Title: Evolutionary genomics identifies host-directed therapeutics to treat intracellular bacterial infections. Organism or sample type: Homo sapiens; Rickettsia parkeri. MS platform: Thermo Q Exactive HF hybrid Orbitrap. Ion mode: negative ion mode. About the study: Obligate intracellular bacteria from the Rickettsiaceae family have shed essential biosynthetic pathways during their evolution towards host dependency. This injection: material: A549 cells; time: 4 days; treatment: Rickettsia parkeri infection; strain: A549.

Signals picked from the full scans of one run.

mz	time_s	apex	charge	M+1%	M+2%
926.5864	301	2.1e5	-	-	-
798.5304	301	6.9e5	-	-	-
1463.0805	301	5.7e5	-	-	-
1489.0962	301	5.4e5	1	103	95
829.5716	301	3.6e5	-	-	-
868.4936	301	2.6e5	-	-	-
625.5060	301	2.1e5	-	-	-
255.2251	301	2.0e5	-	-	-
418.3258	301	1.7e5	-	-	-
1447.6145	302	3.8e5	2	117	-
1477.0981	302	2.5e5	-	-	-
1446.6123	302	2.2e5	-	-	-
734.5351	303	6.9e5	-	-	-
761.1979	303	3.1e5	-	-	-
681.5671	303	2.2e5	-	-	-
737.5374	303	1.8e5	-	-	-
618.2874	303	4.9e5	-	-	-
1464.6506	303	3.9e5	-	-	-
770.5348	303	3.3e5	-	-	-
1447.1194	304	4.4e5	-	-	-
764.5154	304	3.3e5	-	-	-
745.5288	304	2.4e5	-	-	-
644.4678	304	2.1e5	-	-	-
694.4827	304	7.7e5	1	43	-
1517.1259	304	3.2e5	1	119	-
1590.1326	304	5.6e5	1	104	55
735.5383	304	3.2e5	-	-	-
1503.1093	305	3.1e5	1	69	-
865.5813	305	1.1e6	1	25	-
1564.1177	305	4.1e5	1	92	78
358.1511	306	7.9e5	1	22	-
774.5668	306	6.3e5	-	-	-
298.1297	306	6.0e5	-	-	-
453.3957	306	2.2e5	-	-	-
1467.1126	306	5.3e5	-	-	-
294.1790	306	5.3e5	-	-	-
309.1742	308	1.2e6	-	-	-
358.1512	311	8.1e5	-	-	-
449.3126	312	1.2e6	-	-	-
353.3425	312	1.3e6	-	-	-
779.5552	313	1.4e6	-	-	-
1505.0913	313	4.6e5	-	-	-
294.1789	313	2.8e5	-	-	-
888.6508	313	1.2e6	-	-	-
887.0608	314	1.0e6	-	-	-
887.1469	314	6.0e5	-	-	-
889.0521	314	1.2e6	-	-	-
887.1131	315	1.1e6	-	-	-
222.4007	315	8.2e5	-	-	-
508.4733	315	7.4e5	-	-	-
685.2582	315	6.6e5	-	-	-
668.2674	315	4.9e5	-	-	-
551.4800	316	1.2e6	1	41	-
571.4697	316	1.1e6	-	-	-
701.5132	316	5.1e5	-	-	-
760.5497	316	4.5e5	-	-	-
682.2836	316	1.0e6	-	-	-
823.5616	317	7.8e5	-	-	-
572.4725	317	5.4e5	-	-	-
1561.1220	317	3.9e5	-	-	-
830.3418	317	1.1e6	-	-	-
389.2910	317	4.4e5	-	-	-
1576.1450	317	4.3e5	-	-	-
819.5876	318	1.6e6	-	-	-
1453.0465	318	6.2e5	-	-	-
743.5432	318	5.9e5	-	-	-
1531.1037	318	4.1e5	-	-	-
742.5068	318	4.0e5	-	-	-
1505.0896	318	3.9e5	-	-	-
1495.1454	318	3.5e5	-	-	-
301.7898	318	1.6e6	-	-	-
1508.0891	318	1.6e6	1	90	55
1534.1057	318	1.4e6	1	99	58
662.4774	318	1.2e6	1	46	-
824.5466	318	8.6e5	1	52	-
746.5814	318	4.3e5	-	-	-
791.6094	318	4.2e5	-	-	-
836.5453	319	1.0e6	1	63	-
670.4829	319	9.5e5	1	44	-
764.5452	319	7.4e5	-	-	-
796.5522	319	7.1e5	-	-	-
862.5605	319	5.3e5	-	-	-
297.1527	319	4.7e5	-	-	-
750.5104	319	3.4e5	-	-	-
741.5158	319	2.9e5	-	-	-
610.3008	319	2.2e5	-	-	-
939.5980	319	5.0e5	-	-	-
790.9638	319	3.7e5	-	-	-
736.5349	319	2.6e5	-	-	-
744.5654	320	1.5e6	1	51	-
772.5516	320	1.3e6	-	-	-
793.5352	320	5.3e5	-	-	-
861.5518	320	4.2e5	-	-	-
726.5100	320	3.1e5	-	-	-
312.1721	320	2.4e5	-	-	-
698.5578	320	6.0e5	1	61	-
432.3150	320	3.8e5	-	-	-
797.5555	320	3.7e5	-	-	-
913.5282	320	2.7e5	-	-	-
761.5537	321	6.2e5	-	-	-
741.5653	321	5.5e5	-	-	-
808.3893	321	4.7e5	-	-	-
794.3727	321	4.2e5	-	-	-
912.5191	321	2.8e5	-	-	-
742.5398	321	8.3e5	-	-	-
570.4662	321	8.2e5	-	-	-
848.5811	321	7.0e5	-	-	-
648.4828	321	5.2e5	1	42	-
572.4634	321	2.8e5	-	-	-
1421.0436	321	2.3e5	-	-	-
1575.1402	322	1.1e6	1	52	22
534.4891	322	1.0e6	1	47	-
708.4984	322	8.6e5	-	-	-
849.5819	322	7.0e5	-	-	-
798.5666	322	6.5e5	-	-	-
868.5997	322	5.6e5	-	-	-
796.3881	322	4.9e5	-	-	-
762.5637	322	4.8e5	-	-	-
784.5519	322	4.6e5	-	-	-
1521.0931	322	3.9e5	-	-	-
834.5673	322	3.7e5	1	77	-
753.3219	322	2.0e5	-	-	-
416.0224	322	1.9e5	-	-	-
800.5650	322	1.5e6	-	-	-
577.4954	322	1.4e6	1	36	-
756.3210	322	4.9e5	-	-	-
810.4043	322	4.3e5	-	-	-
820.5891	322	2.7e5	-	-	-
951.2370	322	2.1e5	-	-	-
1560.1218	323	7.7e5	1	88	42
770.3371	323	5.5e5	1	36	-
313.0785	323	3.7e5	-	-	-
239.0595	323	1.9e5	-	-	-
680.5567	323	1.9e5	-	-	-
1574.1362	323	1.1e6	-	-	-
775.5996	323	4.4e5	1	47	-
1446.0540	324	5.3e5	1	99	-
709.5017	324	3.7e5	-	-	-
223.0279	324	3.1e5	-	-	-
761.5848	324	3.0e5	-	-	-
1580.0994	324	3.0e5	-	-	-
1479.0479	324	2.2e5	-	-	-
316.1043	324	2.0e5	-	-	-
877.5737	324	6.8e5	-	-	-
365.3424	324	2.5e5	-	-	-
505.3533	324	2.3e5	-	-	-
1496.0695	325	5.2e5	1	121	-
847.5721	325	3.6e5	-	-	-
737.3261	325	3.5e5	-	-	-
1586.1376	325	2.6e5	-	-	-
225.4026	325	1.8e5	-	-	-
740.3256	325	7.3e5	1	56	-
1528.0595	325	5.9e5	1	85	-
1578.0948	325	5.2e5	1	96	-
723.5173	325	3.2e5	-	-	-
826.3992	325	2.4e5	-	-	-
786.3051	325	2.4e5	-	-	-
225.3970	325	2.1e5	-	-	-
754.3414	325	9.1e5	1	38	-
1472.0701	325	5.2e5	1	84	-
701.5124	325	2.9e5	-	-	-
812.3836	325	2.2e5	-	-	-
654.5404	325	2.1e5	-	-	-
681.5669	325	1.8e5	-	-	-
734.5368	326	1.4e6	1	49	-
692.3044	326	5.6e5	-	-	-
874.5938	326	5.5e5	-	-	-
899.6029	326	4.7e5	-	-	-
788.9514	326	4.4e5	-	-	-
1520.0868	326	3.6e5	-	-	-
508.3500	326	2.3e5	-	-	-
739.4736	326	2.1e5	-	-	-
359.1535	326	1.8e5	-	-	-
1572.1216	326	5.9e5	1	102	-
717.5188	326	5.1e5	-	-	-
927.5993	326	4.6e5	1	68	-
446.3565	326	2.5e5	-	-	-
625.5060	326	2.2e5	-	-	-
222.4028	326	2.2e5	-	-	-
301.7942	327	1.3e6	-	-	-
1498.0810	327	5.4e5	1	72	37
845.6034	327	4.2e5	-	-	-
222.3966	327	2.5e5	-	-	-
418.3257	327	2.1e5	-	-	-
639.5202	327	2.0e5	-	-	-
553.4956	327	2.0e5	-	-	-
222.6479	327	1.8e5	-	-	-
836.5827	328	1.3e6	1	57	-
1523.0910	328	4.8e5	1	62	-
567.5110	328	2.8e5	-	-	-
691.5021	328	2.5e5	-	-	-
1447.0581	328	2.3e5	-	-	-
1480.0588	329	3.3e5	-	-	-
879.5967	329	2.5e5	-	-	-
338.1975	329	2.5e5	-	-	-
1479.0443	329	2.1e5	-	-	-
1550.1131	329	2.1e5	-	-	-
331.2657	329	1.8e5	-	-	-
1554.0770	329	3.0e5	1	115	-
570.5106	329	2.8e5	-	-	-
